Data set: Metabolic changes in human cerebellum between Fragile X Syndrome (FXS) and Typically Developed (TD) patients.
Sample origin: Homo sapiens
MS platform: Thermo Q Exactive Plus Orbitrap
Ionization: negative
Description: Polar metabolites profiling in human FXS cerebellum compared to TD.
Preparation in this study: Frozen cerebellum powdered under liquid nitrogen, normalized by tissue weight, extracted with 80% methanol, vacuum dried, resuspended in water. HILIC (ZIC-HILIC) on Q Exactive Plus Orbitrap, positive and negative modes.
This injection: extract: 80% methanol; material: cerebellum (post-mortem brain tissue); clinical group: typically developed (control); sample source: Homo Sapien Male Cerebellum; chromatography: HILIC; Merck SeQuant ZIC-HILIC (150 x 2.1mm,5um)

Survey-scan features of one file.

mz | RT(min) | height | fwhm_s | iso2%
114.933 | 3.99 | 2.0e5 | 29 | -
251.104 | 3.99 | 6.4e4 | 41 | -
320.074 | 3.99 | 5.6e4 | 12 | -
257.078 | 3.99 | 2.7e4 | 13 | -
292.131 | 3.99 | 2.4e4 | 35 | -
107.035 | 4.02 | 2.1e5 | 9 | -
118.926 | 4.02 | 1.3e5 | 51 | -
112.016 | 4.02 | 4.9e4 | 10 | -
210.945 | 4.02 | 4.2e4 | 12 | -
169.086 | 4.02 | 2.7e4 | 25 | -
213.149 | 4.02 | 2.5e4 | 15 | -
131.035 | 4.04 | 7.5e4 | 7 | -
122.035 | 4.04 | 7.2e4 | 15 | -
110.035 | 4.04 | 5.8e4 | 16 | -
198.078 | 4.04 | 5.7e4 | 22 | -
204.066 | 4.04 | 5.0e4 | 12 | -
931.999 | 4.04 | 3.1e4 | 18 | -
152.046 | 4.04 | 2.9e4 | 18 | -
96.055 | 4.04 | 2.8e4 | 15 | -
113.023 | 4.06 | 5.3e4 | 12 | -
151.012 | 4.06 | 4.3e4 | 12 | -
355.188 | 4.06 | 2.6e4 | 57 | -
252.088 | 4.09 | 1.6e5 | 16 | -
310.116 | 4.09 | 3.3e4 | 15 | -
931.497 | 4.11 | 2.9e4 | 20 | -
131.035 | 4.14 | 1.1e5 | 9 | -
130.040 | 4.14 | 1.0e5 | 22 | -
213.089 | 4.14 | 4.0e4 | 22 | -
210.078 | 4.14 | 3.8e4 | 7 | -
143.034 | 4.14 | 2.8e4 | 22 | -
256.846 | 4.14 | 2.7e4 | 73 | -
188.112 | 4.16 | 6.9e4 | 23 | -
202.073 | 4.16 | 4.2e4 | 9 | -
144.056 | 4.16 | 4.0e4 | 10 | -
156.920 | 4.16 | 2.9e4 | 89 | -
243.100 | 4.16 | 2.6e4 | 3 | -
133.040 | 4.16 | 2.5e4 | 10 | -
162.022 | 4.19 | 5.9e4 | 16 | -
136.996 | 4.19 | 2.6e4 | 29 | -
116.932 | 4.19 | 2.6e4 | 19 | -
121.028 | 4.21 | 1.8e5 | 9 | -
287.034 | 4.21 | 8.0e4 | 25 | -
278.115 | 4.21 | 4.0e4 | 28 | -
91.021 | 4.24 | 2.0e5 | 23 | -
249.063 | 4.24 | 1.3e5 | 12 | -
105.045 | 4.24 | 9.4e4 | 4 | -
187.061 | 4.24 | 4.2e4 | 4 | -
176.038 | 4.24 | 3.6e4 | 26 | -
146.071 | 4.24 | 3.4e4 | 9 | -
222.077 | 4.24 | 3.1e4 | 16 | -
90.922 | 4.26 | 1.0e5 | 167 | -
267.147 | 4.26 | 6.9e4 | 23 | -
104.042 | 4.26 | 6.4e4 | 13 | -
138.019 | 4.26 | 2.6e4 | 29 | -
139.975 | 4.28 | 9.1e4 | 294 | -
174.022 | 4.28 | 2.5e4 | 12 | -
91.021 | 4.31 | 2.0e5 | 28 | -
207.077 | 4.31 | 1.2e5 | 15 | -
151.050 | 4.31 | 6.8e4 | 19 | -
168.066 | 4.31 | 4.2e4 | 22 | -
145.051 | 4.33 | 2.2e5 | 6 | -
317.045 | 4.33 | 1.4e5 | 18 | -
237.088 | 4.33 | 4.5e4 | 13 | -
183.077 | 4.33 | 3.9e4 | 15 | -
165.066 | 4.33 | 3.7e4 | 19 | -
104.016 | 4.33 | 3.7e4 | 13 | -
133.015 | 4.33 | 3.2e4 | 13 | -
302.097 | 4.33 | 2.9e4 | 15 | -
155.045 | 4.33 | 2.9e4 | 19 | -
201.088 | 4.33 | 2.8e4 | 19 | -
277.081 | 4.33 | 2.5e4 | 12 | -
358.072 | 4.34 | 3.5e4 | 18 | -
121.028 | 4.36 | 1.8e5 | 9 | -
87.044 | 4.36 | 1.5e5 | 78 | -
189.033 | 4.38 | 9.9e4 | 18 | -
100.932 | 4.41 | 3.9e4 | 13 | -
288.959 | 4.41 | 3.0e4 | 12 | -
134.007 | 4.41 | 3.0e4 | 12 | -
143.034 | 4.41 | 2.5e4 | 7 | -
221.093 | 4.41 | 1.1e5 | 11 | -
131.035 | 4.43 | 1.9e5 | 7 | -
82.029 | 4.43 | 1.7e5 | 7 | -
134.035 | 4.43 | 1.7e5 | 9 | -
92.024 | 4.43 | 1.6e5 | 9 | -
163.062 | 4.43 | 1.6e5 | 10 | -
147.067 | 4.43 | 1.5e5 | 6 | -
121.051 | 4.43 | 1.5e5 | 9 | -
124.051 | 4.43 | 1.4e5 | 7 | -
122.035 | 4.43 | 1.3e5 | 9 | -
99.019 | 4.43 | 1.2e5 | 7 | -
138.066 | 4.43 | 1.1e5 | 7 | -
107.024 | 4.43 | 1.0e5 | 9 | -
111.055 | 4.43 | 9.7e4 | 7 | -
227.049 | 4.43 | 9.4e4 | 15 | -
177.077 | 4.43 | 9.0e4 | 9 | -
95.024 | 4.43 | 7.3e4 | 9 | -
125.035 | 4.43 | 6.8e4 | 15 | -
108.019 | 4.43 | 6.5e4 | 9 | -
134.071 | 4.43 | 6.5e4 | 6 | -
97.039 | 4.43 | 5.7e4 | 10 | -
225.089 | 4.43 | 5.7e4 | 4 | -
135.055 | 4.43 | 5.0e4 | 6 | -
164.046 | 4.43 | 4.9e4 | 6 | -
212.094 | 4.43 | 4.9e4 | 6 | -
166.061 | 4.43 | 4.7e4 | 7 | -
135.030 | 4.43 | 4.6e4 | 6 | -
201.077 | 4.43 | 3.9e4 | 7 | -
326.975 | 4.43 | 3.8e4 | 14 | -
119.024 | 4.43 | 3.7e4 | 6 | -
123.019 | 4.43 | 3.2e4 | 19 | -
243.100 | 4.43 | 2.6e4 | 7 | -
136.051 | 4.45 | 1.6e5 | 7 | -
186.078 | 4.45 | 1.6e5 | 9 | -
120.056 | 4.45 | 1.6e5 | 9 | -
130.040 | 4.45 | 1.5e5 | 9 | -
150.066 | 4.45 | 1.4e5 | 13 | -
133.051 | 4.45 | 1.1e5 | 7 | -
175.062 | 4.45 | 1.0e5 | 9 | -
162.066 | 4.45 | 9.6e4 | 7 | -
118.040 | 4.45 | 9.3e4 | 10 | -
198.078 | 4.45 | 8.8e4 | 7 | -
202.073 | 4.45 | 6.3e4 | 7 | -
144.056 | 4.45 | 6.1e4 | 6 | -
708.350 | 4.45 | 5.8e4 | 22 | -
108.056 | 4.45 | 4.6e4 | 6 | -
200.093 | 4.45 | 4.5e4 | 6 | -
165.077 | 4.45 | 4.2e4 | 6 | -
204.089 | 4.45 | 3.0e4 | 6 | -
162.913 | 4.48 | 3.1e4 | 12 | -
228.089 | 4.48 | 3.0e4 | 3 | -
233.972 | 4.48 | 3.0e4 | 10 | -
146.965 | 4.50 | 2.2e5 | 6 | -
134.046 | 4.50 | 1.5e5 | 13 | -
195.033 | 4.53 | 1.3e5 | 16 | -
240.085 | 4.53 | 5.4e4 | 17 | -
282.103 | 4.55 | 6.1e4 | 17 | -
332.074 | 4.55 | 4.2e4 | 12 | -
718.028 | 4.55 | 3.8e4 | 4 | -
210.088 | 4.55 | 2.6e4 | 6 | -
129.018 | 4.58 | 4.4e4 | 28 | -
303.081 | 4.58 | 3.2e4 | 18 | -
121.028 | 4.60 | 1.8e5 | 6 | -
73.028 | 4.60 | 1.3e5 | 58 | -
82.960 | 4.60 | 2.7e4 | 9 | -
316.034 | 4.60 | 5.7e4 | 20 | -
319.030 | 4.62 | 1.6e5 | 19 | -
437.215 | 4.62 | 9.0e4 | 13 | -
146.081 | 4.62 | 4.0e4 | 16 | -
93.016 | 4.62 | 2.5e4 | 14 | -
188.056 | 4.65 | 2.3e5 | 17 | -
84.008 | 4.65 | 1.8e5 | 7 | -
213.124 | 4.65 | 5.0e4 | 33 | -
143.034 | 4.65 | 2.6e4 | 16 | -
151.039 | 4.65 | 2.5e4 | 12 | -
111.019 | 4.67 | 2.2e5 | 6 | -
167.931 | 4.67 | 5.8e4 | 9 | -
302.065 | 4.67 | 4.8e4 | 7 | -
113.047 | 4.67 | 2.9e4 | 13 | -
251.079 | 4.68 | 2.6e4 | 14 | -
131.035 | 4.70 | 1.6e5 | 6 | -
211.977 | 4.70 | 1.5e5 | 13 | -
122.035 | 4.70 | 1.1e5 | 6 | -
84.950 | 4.70 | 8.2e4 | 12 | -
225.089 | 4.70 | 4.3e4 | 4 | -
164.057 | 4.70 | 3.8e4 | 16 | -
213.149 | 4.70 | 3.3e4 | 10 | -
230.105 | 4.70 | 2.7e4 | 3 | -
88.039 | 4.72 | 1.7e5 | 28 | -
142.050 | 4.72 | 6.4e4 | 26 | -
462.174 | 4.72 | 7.2e4 | 9 | -
327.024 | 4.74 | 1.6e5 | 9 | 34
101.060 | 4.74 | 1.4e5 | 65 | -
145.086 | 4.74 | 3.4e4 | 47 | -
135.944 | 4.74 | 3.3e4 | 33 | -
169.086 | 4.74 | 2.9e4 | 32 | -
148.006 | 4.77 | 3.5e4 | 10 | -
134.035 | 4.79 | 2.2e5 | 7 | -
92.024 | 4.79 | 2.0e5 | 9 | -
148.051 | 4.79 | 2.0e5 | 10 | -
136.051 | 4.79 | 1.9e5 | 9 | -
157.051 | 4.79 | 1.8e5 | 10 | -
120.056 | 4.79 | 1.7e5 | 10 | -
159.067 | 4.79 | 1.6e5 | 9 | -
186.078 | 4.79 | 1.6e5 | 10 | -
82.040 | 4.79 | 1.5e5 | 9 | -
121.051 | 4.79 | 1.5e5 | 9 | -
150.066 | 4.79 | 1.5e5 | 6 | -
130.040 | 4.79 | 1.4e5 | 10 | -
122.035 | 4.79 | 1.3e5 | 9 | -
99.019 | 4.79 | 1.3e5 | 9 | -
105.045 | 4.79 | 1.3e5 | 10 | -
107.024 | 4.79 | 1.2e5 | 6 | -
138.066 | 4.79 | 1.2e5 | 6 | -
81.045 | 4.79 | 1.2e5 | 9 | -
114.019 | 4.79 | 1.1e5 | 10 | -
162.066 | 4.79 | 1.0e5 | 10 | -
177.077 | 4.79 | 9.9e4 | 9 | -
173.082 | 4.79 | 9.8e4 | 9 | -
110.035 | 4.79 | 9.7e4 | 9 | -
111.055 | 4.79 | 9.7e4 | 9 | -
146.071 | 4.79 | 9.1e4 | 7 | -
198.078 | 4.79 | 8.7e4 | 10 | -
125.035 | 4.79 | 8.7e4 | 10 | -
95.024 | 4.79 | 8.7e4 | 9 | -
189.077 | 4.79 | 8.5e4 | 10 | -
93.008 | 4.79 | 7.8e4 | 6 | -
225.089 | 4.79 | 6.5e4 | 3 | -
184.062 | 4.79 | 6.4e4 | 10 | -
173.046 | 4.79 | 6.1e4 | 10 | -
187.062 | 4.79 | 5.9e4 | 10 | -
213.089 | 4.79 | 5.3e4 | 6 | -
100.039 | 4.79 | 5.2e4 | 6 | -
214.073 | 4.79 | 5.0e4 | 6 | -
210.078 | 4.79 | 5.0e4 | 6 | -
112.039 | 4.79 | 4.4e4 | 10 | -
102.055 | 4.79 | 3.8e4 | 68 | -
139.050 | 4.79 | 3.7e4 | 6 | -
203.093 | 4.79 | 3.4e4 | 6 | -
116.932 | 4.79 | 2.8e4 | 7 | -
153.030 | 4.79 | 2.8e4 | 9 | -
116.034 | 4.79 | 2.8e4 | 10 | -
204.088 | 4.79 | 2.8e4 | 7 | -
121.028 | 4.82 | 2.0e5 | 17 | -
147.044 | 4.82 | 1.8e5 | 6 | -
166.017 | 4.82 | 1.5e5 | 10 | -
124.051 | 4.82 | 1.4e5 | 9 | -
108.019 | 4.82 | 8.8e4 | 9 | -
425.121 | 4.82 | 8.6e4 | 9 | -
216.088 | 4.82 | 8.2e4 | 23 | -
146.045 | 4.82 | 6.5e4 | 16 | -
110.024 | 4.82 | 5.9e4 | 19 | -
281.018 | 4.82 | 5.3e4 | 14 | -
123.019 | 4.82 | 3.9e4 | 9 | -
113.035 | 4.82 | 3.9e4 | 12 | -
169.061 | 4.82 | 3.8e4 | 14 | -
97.028 | 4.82 | 3.4e4 | 10 | -
94.029 | 4.82 | 3.4e4 | 7 | -
159.102 | 4.82 | 3.0e4 | 36 | -
146.060 | 4.82 | 2.5e4 | 7 | -
289.998 | 4.82 | 4.1e4 | 16 | -
84.008 | 4.84 | 2.0e5 | 107 | -
131.035 | 4.84 | 1.7e5 | 6 | -
378.062 | 4.84 | 1.2e5 | 16 | -
144.066 | 4.84 | 8.1e4 | 20 | -
202.073 | 4.84 | 6.9e4 | 9 | -
541.224 | 4.84 | 5.5e4 | 12 | -
164.081 | 4.84 | 4.9e4 | 6 | -
200.056 | 4.84 | 4.2e4 | 16 | -
410.088 | 4.84 | 2.8e4 | 9 | -
382.980 | 4.84 | 2.8e4 | 15 | -
289.068 | 4.84 | 2.5e4 | 14 | -
434.142 | 4.85 | 6.7e4 | 12 | -
115.920 | 4.86 | 2.0e5 | 10 | -
487.133 | 4.86 | 1.2e5 | 9 | -
431.179 | 4.86 | 4.8e4 | 10 | -
196.028 | 4.86 | 3.4e4 | 9 | -
461.190 | 4.86 | 3.3e4 | 13 | -
509.218 | 4.86 | 3.1e4 | 13 | -
107.049 | 4.86 | 2.9e4 | 46 | -
327.045 | 4.86 | 2.5e4 | 15 | -
385.071 | 4.87 | 1.1e5 | 10 | 41
583.270 | 4.87 | 8.3e4 | 13 | -
454.151 | 4.87 | 5.7e4 | 14 | -
430.124 | 4.87 | 3.3e4 | 9 | -
281.982 | 4.87 | 2.7e4 | 12 | -
263.997 | 4.89 | 1.9e5 | 10 | 5
555.239 | 4.89 | 1.4e5 | 13 | -
265.044 | 4.89 | 1.4e5 | 14 | -
281.992 | 4.89 | 1.4e5 | 12 | 45
569.255 | 4.89 | 1.4e5 | 13 | -
112.022 | 4.89 | 1.3e5 | 14 | -
417.163 | 4.89 | 9.2e4 | 14 | -
296.100 | 4.89 | 5.3e4 | 13 | -
118.932 | 4.89 | 4.9e4 | 122 | -
101.933 | 4.89 | 4.8e4 | 7 | -
137.891 | 4.89 | 4.4e4 | 23 | -
191.075 | 4.89 | 3.6e4 | 13 | -
122.024 | 4.89 | 3.5e4 | 20 | -
132.922 | 4.89 | 3.4e4 | 12 | -
305.037 | 4.89 | 3.3e4 | 14 | -
135.987 | 4.89 | 2.8e4 | 23 | -
174.096 | 4.89 | 2.8e4 | 19 | -
201.996 | 4.89 | 2.7e4 | 7 | -
281.115 | 4.89 | 2.7e4 | 32 | -
274.112 | 4.89 | 2.5e4 | 19 | -
239.000 | 4.89 | 2.5e4 | 7 | -
238.002 | 4.89 | 1.3e5 | 13 | 36
99.925 | 4.91 | 1.1e5 | 62 | -
165.068 | 4.91 | 3.4e4 | 10 | -
359.004 | 4.91 | 3.4e4 | 17 | -
156.066 | 4.91 | 3.0e4 | 30 | -
413.168 | 4.91 | 2.7e4 | 16 | -
215.129 | 4.91 | 2.5e4 | 17 | -
447.174 | 4.94 | 3.6e4 | 13 | -
245.078 | 4.99 | 1.8e5 | 13 | -
198.113 | 4.99 | 4.8e4 | 16 | -
157.051 | 5.01 | 2.2e5 | 6 | -
171.067 | 5.01 | 2.1e5 | 6 | -
130.040 | 5.01 | 2.1e5 | 6 | -
148.051 | 5.01 | 2.1e5 | 6 | -
120.056 | 5.01 | 1.9e5 | 7 | -
186.078 | 5.01 | 1.7e5 | 6 | -
163.062 | 5.01 | 1.7e5 | 4 | -
159.067 | 5.01 | 1.7e5 | 6 | -
134.035 | 5.01 | 1.7e5 | 7 | -
136.051 | 5.01 | 1.6e5 | 6 | -
150.066 | 5.01 | 1.4e5 | 7 | -
121.051 | 5.01 | 1.4e5 | 6 | -
122.035 | 5.01 | 1.3e5 | 4 | -
175.062 | 5.01 | 1.2e5 | 6 | -
147.067 | 5.01 | 1.1e5 | 6 | -
198.078 | 5.01 | 1.1e5 | 6 | -
189.078 | 5.01 | 1.0e5 | 6 | -
162.066 | 5.01 | 9.8e4 | 6 | -
124.051 | 5.01 | 9.0e4 | 4 | -
146.071 | 5.01 | 8.3e4 | 4 | -
173.082 | 5.01 | 8.2e4 | 7 | -
173.046 | 5.01 | 7.5e4 | 4 | -
308.074 | 5.01 | 7.4e4 | 12 | -
177.077 | 5.01 | 7.4e4 | 6 | -
71.012 | 5.01 | 6.6e4 | 9 | -
225.089 | 5.01 | 6.4e4 | 7 | -
108.019 | 5.01 | 6.4e4 | 6 | -
110.035 | 5.01 | 6.3e4 | 7 | -
161.046 | 5.01 | 6.1e4 | 7 | -
184.062 | 5.01 | 5.5e4 | 7 | -
119.024 | 5.01 | 5.5e4 | 6 | -
201.077 | 5.01 | 5.3e4 | 7 | -
95.024 | 5.01 | 5.1e4 | 10 | -
140.071 | 5.01 | 5.0e4 | 45 | -
138.066 | 5.01 | 4.7e4 | 7 | -
164.082 | 5.01 | 4.2e4 | 6 | -
164.115 | 5.01 | 4.0e4 | 20 | -
230.105 | 5.01 | 3.8e4 | 6 | -
165.077 | 5.01 | 3.7e4 | 6 | -
239.105 | 5.01 | 3.6e4 | 7 | -
197.005 | 5.01 | 3.4e4 | 12 | -
94.029 | 5.01 | 3.3e4 | 13 | -
166.061 | 5.01 | 3.3e4 | 4 | -
229.084 | 5.01 | 3.0e4 | 4 | -
322.093 | 5.01 | 2.9e4 | 7 | -
401.083 | 5.01 | 2.8e4 | 7 | -
212.979 | 5.01 | 2.6e4 | 6 | -
162.913 | 5.01 | 2.5e4 | 9 | -
118.040 | 5.03 | 2.0e5 | 7 | -
149.046 | 5.03 | 7.7e4 | 7 | -
187.062 | 5.03 | 7.6e4 | 7 | -
214.073 | 5.03 | 7.2e4 | 4 | -
273.019 | 5.03 | 5.6e4 | 26 | -
228.089 | 5.03 | 5.5e4 | 7 | -
237.090 | 5.03 | 4.3e4 | 7 | -
255.100 | 5.03 | 3.6e4 | 7 | -
241.084 | 5.03 | 3.6e4 | 4 | -
243.100 | 5.03 | 3.4e4 | 6 | -
224.094 | 5.03 | 3.1e4 | 7 | -
199.097 | 5.03 | 2.9e4 | 20 | -
242.104 | 5.03 | 2.6e4 | 6 | -
379.101 | 5.04 | 1.7e5 | 7 | -
112.984 | 5.06 | 9.6e4 | 205 | -
116.931 | 5.06 | 3.1e4 | 7 | -
116.071 | 5.06 | 2.7e4 | 38 | -
169.086 | 5.06 | 2.7e4 | 17 | -
173.118 | 5.08 | 3.3e4 | 83 | -
353.056 | 5.08 | 2.6e4 | 22 | -
213.149 | 5.08 | 2.6e4 | 17 | -
75.007 | 5.11 | 1.6e5 | 283 | -
137.060 | 5.11 | 4.1e4 | 19 | -
172.142 | 5.11 | 3.2e4 | 25 | -
200.173 | 5.11 | 2.9e4 | 9 | -
432.970 | 5.11 | 2.7e4 | 14 | -
328.985 | 5.11 | 2.6e4 | 13 | -
365.052 | 5.11 | 2.5e4 | 12 | -
274.949 | 5.13 | 1.3e5 | 19 | -
236.955 | 5.13 | 1.3e5 | 14 | -
199.072 | 5.13 | 8.0e4 | 14 | -
326.990 | 5.13 | 7.8e4 | 9 | -
208.961 | 5.13 | 6.4e4 | 14 | -
326.980 | 5.13 | 5.4e4 | 13 | -
116.034 | 5.13 | 4.7e4 | 11 | -
319.934 | 5.13 | 4.2e4 | 16 | -
484.999 | 5.13 | 3.4e4 | 14 | -
113.060 | 5.13 | 3.2e4 | 11 | -
280.922 | 5.13 | 2.7e4 | 13 | -
168.102 | 5.13 | 2.5e4 | 16 | -
209.959 | 5.13 | 2.5e4 | 9 | -
463.029 | 5.13 | 5.7e4 | 9 | -
344.990 | 5.13 | 3.0e4 | 12 | -
232.962 | 5.15 | 2.2e5 | 14 | 10
309.026 | 5.15 | 2.1e5 | 14 | -
346.119 | 5.15 | 2.0e5 | 14 | 2
253.131 | 5.15 | 9.9e4 | 26 | -
451.073 | 5.15 | 8.4e4 | 11 | -
89.031 | 5.15 | 7.3e4 | 7 | -
395.062 | 5.15 | 5.2e4 | 10 | -
467.047 | 5.15 | 4.1e4 | 14 | -
139.006 | 5.15 | 3.9e4 | 39 | -
252.942 | 5.15 | 3.2e4 | 7 | -
270.952 | 5.15 | 3.0e4 | 14 | -
109.076 | 5.15 | 3.0e4 | 27 | -
112.039 | 5.15 | 2.7e4 | 10 | -
